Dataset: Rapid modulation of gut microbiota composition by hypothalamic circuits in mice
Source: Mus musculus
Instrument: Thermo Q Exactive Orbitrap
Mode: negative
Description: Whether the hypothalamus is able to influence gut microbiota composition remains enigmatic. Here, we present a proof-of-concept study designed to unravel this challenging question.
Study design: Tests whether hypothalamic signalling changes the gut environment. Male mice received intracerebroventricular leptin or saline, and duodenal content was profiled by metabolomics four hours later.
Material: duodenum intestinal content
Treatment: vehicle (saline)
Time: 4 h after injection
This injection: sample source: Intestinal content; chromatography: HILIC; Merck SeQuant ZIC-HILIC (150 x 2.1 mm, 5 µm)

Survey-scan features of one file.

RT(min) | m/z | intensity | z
10.15 | 237.0369 | 9.1e4 | -
10.15 | 114.0209 | 7.7e4 | -
10.15 | 187.9363 | 4.6e4 | -
10.15 | 189.9325 | 4.2e4 | -
10.15 | 171.0674 | 4.2e4 | -
10.15 | 295.2280 | 3.2e4 | -
10.15 | 163.0622 | 2.9e4 | -
10.20 | 318.1672 | 4.3e5 | 1
10.20 | 114.0574 | 2.4e5 | -
10.20 | 354.1441 | 2.3e5 | -
10.20 | 395.1708 | 2.2e5 | -
10.20 | 345.1781 | 1.7e5 | -
10.20 | 422.1898 | 1.3e5 | -
10.20 | 381.1645 | 1.2e5 | -
10.20 | 389.2044 | 9.9e4 | -
10.20 | 175.9428 | 9.4e4 | -
10.20 | 231.9200 | 8.5e4 | -
10.20 | 236.0052 | 8.4e4 | -
10.20 | 435.1890 | 8.4e4 | -
10.20 | 90.9922 | 8.2e4 | -
10.20 | 133.0571 | 7.8e4 | -
10.20 | 425.1812 | 7.6e4 | -
10.20 | 400.2205 | 7.3e4 | -
10.20 | 199.0021 | 6.7e4 | -
10.20 | 397.1679 | 5.1e4 | -
10.20 | 423.2755 | 3.9e4 | -
10.20 | 158.9402 | 3.4e4 | -
10.25 | 132.8692 | 8.2e5 | -
10.25 | 164.8372 | 7.5e5 | -
10.25 | 244.1304 | 5.3e5 | -
10.25 | 248.9219 | 4.6e5 | -
10.25 | 254.0154 | 3.4e5 | 1
10.25 | 267.9527 | 3.1e5 | -
10.25 | 249.9423 | 3.0e5 | -
10.25 | 221.9033 | 2.5e5 | -
10.25 | 182.9980 | 1.9e5 | -
10.25 | 208.9352 | 1.6e5 | -
10.25 | 157.9323 | 1.1e5 | -
10.25 | 120.0711 | 1.1e5 | -
10.25 | 231.9440 | 1.0e5 | -
10.25 | 416.2148 | 9.4e4 | -
10.25 | 166.8342 | 8.8e4 | -
10.25 | 92.0106 | 8.4e4 | -
10.25 | 307.1259 | 7.9e4 | -
10.25 | 408.8808 | 6.1e4 | -
10.25 | 159.8797 | 6.0e4 | -
10.25 | 177.9139 | 4.6e4 | -
10.25 | 118.9054 | 4.5e4 | -
10.25 | 153.0316 | 4.4e4 | -
10.25 | 453.2866 | 4.1e4 | -
10.25 | 222.9032 | 3.5e4 | -
10.30 | 287.0519 | 8.1e5 | -
10.30 | 82.9546 | 5.9e5 | -
10.30 | 257.8192 | 5.3e5 | -
10.30 | 120.0138 | 4.9e5 | -
10.30 | 233.9303 | 4.0e5 | -
10.30 | 189.8589 | 3.3e5 | -
10.30 | 186.9347 | 2.6e5 | -
10.30 | 302.0729 | 1.6e5 | -
10.30 | 84.9518 | 1.6e5 | -
10.30 | 188.9427 | 1.4e5 | -
10.30 | 161.0103 | 1.2e5 | -
10.30 | 138.9720 | 8.6e4 | -
10.30 | 142.9451 | 8.5e4 | -
10.30 | 352.1520 | 8.1e4 | -
10.30 | 129.9376 | 5.6e4 | -
10.30 | 243.0624 | 5.0e4 | -
10.30 | 202.9298 | 4.4e4 | -
10.30 | 140.0113 | 3.4e4 | -
10.30 | 143.0725 | 3.2e4 | -
10.30 | 158.0471 | 2.8e4 | -
10.36 | 229.9375 | 7.4e5 | -
10.36 | 98.9500 | 5.4e5 | -
10.36 | 149.0466 | 3.3e5 | 1
10.36 | 100.9470 | 1.7e5 | -
10.36 | 96.9611 | 1.4e5 | -
10.36 | 185.9483 | 9.4e4 | -
10.36 | 187.0985 | 8.1e4 | -
10.36 | 132.0315 | 7.0e4 | -
10.36 | 124.0165 | 5.9e4 | -
10.36 | 119.0248 | 5.0e4 | -
10.36 | 332.1249 | 4.6e4 | -
10.36 | 268.9528 | 3.8e4 | -
10.36 | 174.0241 | 3.7e4 | -
10.36 | 150.9926 | 3.3e4 | -
10.36 | 125.9301 | 2.8e4 | -
10.41 | 173.0941 | 4.4e5 | -
10.41 | 190.0189 | 3.9e5 | -
10.41 | 403.2197 | 3.0e5 | -
10.41 | 203.9373 | 2.2e5 | -
10.41 | 235.9538 | 1.9e5 | -
10.41 | 160.0449 | 1.8e5 | -
10.41 | 124.9563 | 1.8e5 | -
10.41 | 146.9672 | 1.5e5 | -
10.41 | 439.1966 | 1.3e5 | -
10.41 | 236.9713 | 8.9e4 | -
10.41 | 446.2253 | 7.9e4 | -
10.41 | 144.0314 | 7.6e4 | -
10.41 | 100.9346 | 7.4e4 | -
10.41 | 113.0006 | 7.1e4 | -
10.41 | 138.0321 | 6.1e4 | -
10.41 | 124.0208 | 5.8e4 | -
10.41 | 249.9217 | 5.6e4 | -
10.41 | 183.0004 | 5.5e4 | -
10.41 | 132.0679 | 5.4e4 | -
10.41 | 116.9085 | 5.1e4 | -
10.41 | 251.0409 | 4.4e4 | -
10.41 | 124.0416 | 4.3e4 | -
10.41 | 143.9532 | 3.9e4 | -
10.41 | 173.9584 | 3.8e4 | -
10.47 | 146.0293 | 9.1e5 | 1
10.47 | 197.8087 | 7.8e5 | -
10.47 | 116.0730 | 6.4e5 | -
10.47 | 255.8221 | 5.7e5 | -
10.47 | 154.0157 | 4.2e5 | -
10.47 | 137.1057 | 2.3e5 | -
10.47 | 103.0048 | 1.9e5 | -
10.47 | 158.0833 | 1.7e5 | -
10.47 | 73.0297 | 1.4e5 | -
10.47 | 205.0359 | 1.3e5 | -
10.47 | 172.0263 | 1.1e5 | -
10.47 | 190.0552 | 1.0e5 | -
10.47 | 301.1518 | 1.0e5 | -
10.47 | 144.9247 | 9.4e4 | -
10.47 | 172.0990 | 8.6e4 | -
10.47 | 116.9300 | 8.4e4 | -
10.47 | 453.3049 | 6.2e4 | -
10.47 | 273.9420 | 5.3e4 | -
10.47 | 132.0138 | 4.8e4 | -
10.47 | 89.0280 | 4.5e4 | -
10.47 | 250.9427 | 4.2e4 | -
10.47 | 125.0258 | 3.7e4 | -
10.47 | 69.0095 | 3.3e4 | -
10.47 | 451.2706 | 3.2e4 | -
10.47 | 144.9930 | 3.0e4 | -
10.52 | 288.1563 | 7.2e5 | -
10.52 | 205.0659 | 4.8e5 | -
10.52 | 146.0471 | 2.5e5 | -
10.52 | 112.0418 | 1.7e5 | -
10.52 | 222.0270 | 1.5e5 | -
10.52 | 324.1333 | 1.5e5 | -
10.52 | 351.1530 | 1.2e5 | -
10.52 | 337.1367 | 1.1e5 | -
10.52 | 218.1038 | 8.8e4 | -
10.52 | 310.1176 | 7.2e4 | -
10.52 | 173.0577 | 6.7e4 | -
10.52 | 88.0046 | 6.5e4 | -
10.52 | 185.0575 | 5.7e4 | -
10.52 | 132.9749 | 4.4e4 | -
10.52 | 201.0887 | 4.3e4 | -
10.52 | 248.0778 | 3.3e4 | -
10.52 | 136.0296 | 3.1e4 | -
10.52 | 203.0682 | 3.1e4 | -
10.57 | 68.9958 | 3.3e5 | -
10.57 | 274.1405 | 2.6e5 | -
10.57 | 430.2304 | 1.7e5 | -
10.57 | 346.1622 | 1.3e5 | -
10.57 | 196.0752 | 1.2e5 | -
10.57 | 125.0006 | 1.2e5 | -
10.57 | 387.1887 | 1.1e5 | -
10.57 | 375.1884 | 9.3e4 | -
10.57 | 188.0572 | 8.7e4 | -
10.57 | 192.0675 | 7.8e4 | -
10.57 | 178.0519 | 7.7e4 | -
10.57 | 156.0314 | 3.5e4 | -
10.62 | 151.0273 | 8.3e5 | -
10.62 | 146.0835 | 6.2e5 | -
10.62 | 277.0862 | 2.7e5 | -
10.62 | 244.1304 | 2.5e5 | -
10.62 | 258.1456 | 2.5e5 | -
10.62 | 90.9941 | 1.0e5 | -
10.62 | 92.0106 | 8.1e4 | -
10.62 | 91.0206 | 6.5e4 | -
10.62 | 158.0582 | 5.4e4 | -
10.62 | 450.2868 | 4.5e4 | -
10.67 | 174.9085 | 7.2e5 | -
10.67 | 90.9815 | 4.0e5 | -
10.67 | 228.9990 | 1.9e5 | -
10.67 | 137.0367 | 4.8e4 | -
10.67 | 188.0761 | 3.2e4 | -
10.73 | 290.0647 | 2.4e5 | -
10.73 | 160.0449 | 1.4e5 | -
10.73 | 203.1044 | 1.4e5 | -
10.73 | 211.0017 | 1.1e5 | -
10.73 | 90.9853 | 6.4e4 | -
10.78 | 118.9320 | 4.5e5 | -
10.78 | 128.9210 | 1.7e5 | -
10.78 | 120.9291 | 1.3e5 | -
10.78 | 280.9082 | 1.0e5 | -
10.78 | 196.9477 | 9.7e4 | -
10.78 | 185.0940 | 8.3e4 | -
10.83 | 128.9650 | 6.2e5 | -
10.83 | 145.9510 | 1.3e5 | -
10.83 | 364.8699 | 6.5e4 | -
10.89 | 466.8028 | 6.7e5 | -
10.89 | 550.7632 | 5.1e5 | -
10.89 | 91.0273 | 3.9e5 | -
10.89 | 172.9866 | 2.3e5 | -
10.89 | 384.8399 | 1.4e5 | -
10.89 | 132.9631 | 9.8e4 | -
10.94 | 197.9408 | 1.8e5 | -
10.94 | 91.0143 | 1.0e5 | -
10.94 | 109.0420 | 7.1e4 | -
10.94 | 194.0829 | 3.9e4 | -
10.99 | 191.9957 | 4.2e5 | -
10.99 | 90.9807 | 4.0e5 | -
11.05 | 134.0485 | 4.5e5 | -
11.10 | 430.2310 | 3.6e5 | -
11.10 | 446.2254 | 1.0e5 | -
11.10 | 213.1251 | 7.4e4 | -
11.10 | 92.9755 | 6.5e4 | -
11.15 | 105.0205 | 8.6e5 | -
11.15 | 140.9874 | 8.3e5 | -
11.15 | 304.1513 | 7.7e5 | -
11.15 | 126.9372 | 7.5e5 | -
11.15 | 192.0346 | 6.7e5 | -
11.15 | 122.0594 | 6.2e5 | -
11.15 | 128.9343 | 5.6e5 | -
11.15 | 345.1780 | 3.8e5 | -
11.15 | 218.9641 | 3.4e5 | -
11.15 | 686.1437 | 3.3e5 | -
11.15 | 68.9958 | 3.1e5 | -
11.15 | 165.0419 | 2.6e5 | -
11.15 | 331.1623 | 2.2e5 | -
11.15 | 179.0572 | 1.9e5 | -
11.15 | 232.9318 | 1.8e5 | -
11.15 | 171.0786 | 1.5e5 | -
11.15 | 375.1887 | 1.5e5 | -
11.15 | 177.0350 | 1.4e5 | -
11.15 | 169.0516 | 1.4e5 | -
11.15 | 301.1519 | 1.2e5 | -
11.15 | 90.9943 | 1.1e5 | -
11.15 | 152.9970 | 9.7e4 | -
11.15 | 361.1731 | 8.0e4 | -
11.15 | 72.9933 | 7.9e4 | -
11.15 | 191.0205 | 7.4e4 | -
11.15 | 372.1891 | 7.2e4 | -
11.15 | 90.9902 | 6.7e4 | -
11.15 | 114.0209 | 4.1e4 | -
11.15 | 115.0414 | 3.8e4 | -
11.15 | 125.0007 | 3.4e4 | -
11.21 | 154.0587 | 3.4e5 | -
11.21 | 91.0290 | 9.8e4 | -
11.21 | 416.2153 | 9.2e4 | -
11.21 | 173.0577 | 4.9e4 | -
11.21 | 126.0211 | 4.3e4 | -
11.26 | 214.0242 | 4.0e5 | -
11.26 | 166.0399 | 2.8e5 | -
11.26 | 120.0711 | 7.5e4 | -
11.26 | 91.9909 | 6.6e4 | -
11.26 | 177.0415 | 5.0e4 | -
11.26 | 117.0572 | 3.2e4 | -
11.31 | 173.0941 | 2.1e5 | -
11.31 | 133.0101 | 1.7e5 | -
11.31 | 68.9953 | 1.7e5 | -
11.31 | 122.0869 | 6.5e4 | -
11.31 | 138.0209 | 5.5e4 | -
11.31 | 229.1560 | 5.4e4 | -
11.31 | 144.0467 | 4.9e4 | -
11.36 | 156.9918 | 8.9e5 | -
11.36 | 91.0278 | 4.6e5 | -
11.36 | 116.0367 | 2.6e5 | -
11.36 | 158.0833 | 2.1e5 | -
11.36 | 133.0207 | 1.7e5 | -
11.36 | 102.0206 | 1.7e5 | -
11.36 | 201.1252 | 1.6e5 | -
11.36 | 229.0063 | 7.8e4 | -
11.36 | 73.0297 | 7.7e4 | -
11.36 | 122.0260 | 7.5e4 | -
11.36 | 159.0675 | 7.0e4 | -
11.36 | 103.0048 | 4.4e4 | -
11.42 | 187.1096 | 5.8e5 | -
11.42 | 178.9736 | 3.2e5 | -
11.42 | 221.0607 | 1.5e5 | -
11.42 | 66.0098 | 1.3e5 | -
11.42 | 144.0314 | 7.6e4 | -
11.42 | 134.0008 | 4.2e4 | -
11.42 | 267.9527 | 3.4e4 | -
11.47 | 115.0050 | 8.0e5 | -
11.47 | 273.0204 | 3.1e5 | -
11.47 | 86.0001 | 2.8e5 | -
11.47 | 71.0140 | 2.2e5 | -
11.47 | 190.9294 | 1.8e5 | -
11.47 | 174.1000 | 1.3e5 | -
11.47 | 165.0760 | 1.3e5 | -
11.47 | 150.0406 | 6.3e4 | -
11.47 | 423.2748 | 5.9e4 | -
11.47 | 137.0256 | 5.6e4 | -
11.47 | 227.1407 | 5.5e4 | -
11.52 | 252.0549 | 2.4e5 | -
11.52 | 129.0207 | 2.1e5 | -
11.52 | 104.0363 | 8.2e4 | -
11.52 | 91.0188 | 8.2e4 | -
11.52 | 450.2859 | 3.5e4 | -
11.58 | 168.0288 | 8.6e5 | -
11.58 | 217.0834 | 2.8e5 | -
11.58 | 91.0176 | 6.8e4 | -
11.63 | 414.0432 | 5.1e5 | -
11.63 | 186.0391 | 1.9e5 | -
11.63 | 246.9599 | 1.2e5 | -
11.68 | 102.9579 | 2.8e5 | -
11.68 | 482.0298 | 2.6e5 | -
11.68 | 84.9912 | 1.3e5 | -
11.68 | 238.9318 | 1.2e5 | -
11.68 | 170.9454 | 1.1e5 | -
11.68 | 104.9551 | 1.0e5 | -
11.68 | 292.9864 | 6.8e4 | -
11.74 | 112.9805 | 2.9e5 | -
11.74 | 127.0026 | 2.2e5 | -
11.74 | 304.0340 | 1.6e5 | -
11.74 | 112.9780 | 1.4e5 | -
11.74 | 194.9893 | 8.1e4 | -
11.74 | 250.9761 | 8.0e4 | -
11.74 | 332.9220 | 5.2e4 | -
11.79 | 157.0129 | 4.4e5 | -
11.79 | 113.0190 | 3.6e5 | -
11.79 | 197.9638 | 6.9e4 | -
11.79 | 333.9381 | 5.8e4 | -
11.79 | 91.0222 | 5.5e4 | -
11.84 | 391.0163 | 5.7e5 | -
11.84 | 412.9981 | 3.1e5 | -
11.84 | 127.0527 | 1.3e5 | -
11.84 | 214.0395 | 5.2e4 | -
11.90 | 196.0292 | 1.2e5 | -
11.90 | 261.0228 | 1.1e5 | -
11.90 | 195.0450 | 8.0e4 | -
11.90 | 264.9341 | 5.5e4 | -
11.95 | 129.9770 | 8.2e5 | -
11.95 | 514.2843 | 3.8e4 | -
11.95 | 269.0880 | 3.6e4 | -
12.00 | 189.0889 | 7.1e5 | -
12.00 | 199.0344 | 5.7e5 | -
12.00 | 240.0106 | 2.4e5 | -
12.00 | 146.9396 | 9.2e4 | -
12.00 | 154.0521 | 3.0e4 | -
12.06 | 304.0787 | 7.8e5 | -
12.06 | 108.0436 | 7.3e5 | -
12.06 | 207.0516 | 7.0e5 | -
12.06 | 154.9998 | 6.2e5 | -
12.06 | 193.0361 | 5.4e5 | -
12.06 | 74.0249 | 4.3e5 | -
12.06 | 86.0001 | 3.4e5 | -
12.06 | 238.9944 | 2.5e5 | -
12.06 | 116.0730 | 2.5e5 | -
12.06 | 114.0209 | 1.2e5 | -
12.06 | 229.0036 | 8.5e4 | -
12.06 | 90.9907 | 7.9e4 | -
12.06 | 142.9997 | 5.3e4 | -
12.06 | 308.0990 | 5.0e4 | -
12.06 | 99.0095 | 4.8e4 | -
12.06 | 115.0162 | 4.4e4 | -
12.06 | 153.0317 | 3.9e4 | -
12.06 | 156.0063 | 3.7e4 | -
12.11 | 200.0185 | 5.5e5 | -
12.11 | 128.9609 | 3.5e5 | -
12.11 | 222.0001 | 2.8e5 | -
12.11 | 161.0466 | 2.8e5 | -
12.11 | 345.1780 | 1.1e5 | -
12.11 | 90.9926 | 1.1e5 | -
12.11 | 246.1095 | 1.0e5 | -
12.11 | 164.0293 | 5.5e4 | -
12.11 | 180.0537 | 3.4e4 | -
12.11 | 144.9930 | 2.6e4 | -
12.11 | 85.0299 | 2.5e4 | -
12.16 | 505.2259 | 5.7e5 | -
12.16 | 182.9976 | 1.3e5 | -
12.16 | 289.9868 | 1.2e5 | -
12.16 | 432.2106 | 8.3e4 | -
12.16 | 90.9896 | 7.7e4 | -
12.16 | 361.1734 | 6.1e4 | -
12.16 | 92.0351 | 5.5e4 | -
12.16 | 229.1560 | 4.8e4 | -
12.16 | 84.9518 | 4.6e4 | -
12.16 | 121.0056 | 3.4e4 | -
12.16 | 132.0137 | 2.8e4 | -
12.22 | 219.0992 | 7.1e5 | -
12.22 | 90.9813 | 3.8e5 | -
12.22 | 172.9588 | 1.9e5 | -
12.22 | 130.0634 | 1.9e5 | -
12.22 | 174.0030 | 1.8e5 | -
12.22 | 182.9812 | 9.8e4 | -
12.22 | 333.0593 | 8.4e4 | -
12.22 | 262.9895 | 5.7e4 | -
12.22 | 222.0271 | 2.8e4 | -
12.27 | 150.0408 | 3.6e4 | -
12.27 | 215.1406 | 3.3e4 | -
12.27 | 208.9861 | 2.6e4 | -
12.32 | 202.0841 | 4.6e5 | -
12.32 | 229.0123 | 1.0e5 | -
12.32 | 247.0934 | 7.8e4 | -
12.32 | 405.2512 | 4.2e4 | -
12.32 | 183.0561 | 3.2e4 | -
12.38 | 317.1468 | 4.7e5 | -
12.38 | 140.9873 | 4.5e5 | -
12.38 | 347.0399 | 3.2e5 | -
12.38 | 435.1194 | 2.6e5 | -
12.38 | 66.0098 | 1.1e5 | -
12.38 | 142.9829 | 1.1e5 | -
12.38 | 185.0131 | 6.1e4 | -
12.43 | 230.0343 | 2.9e5 | -
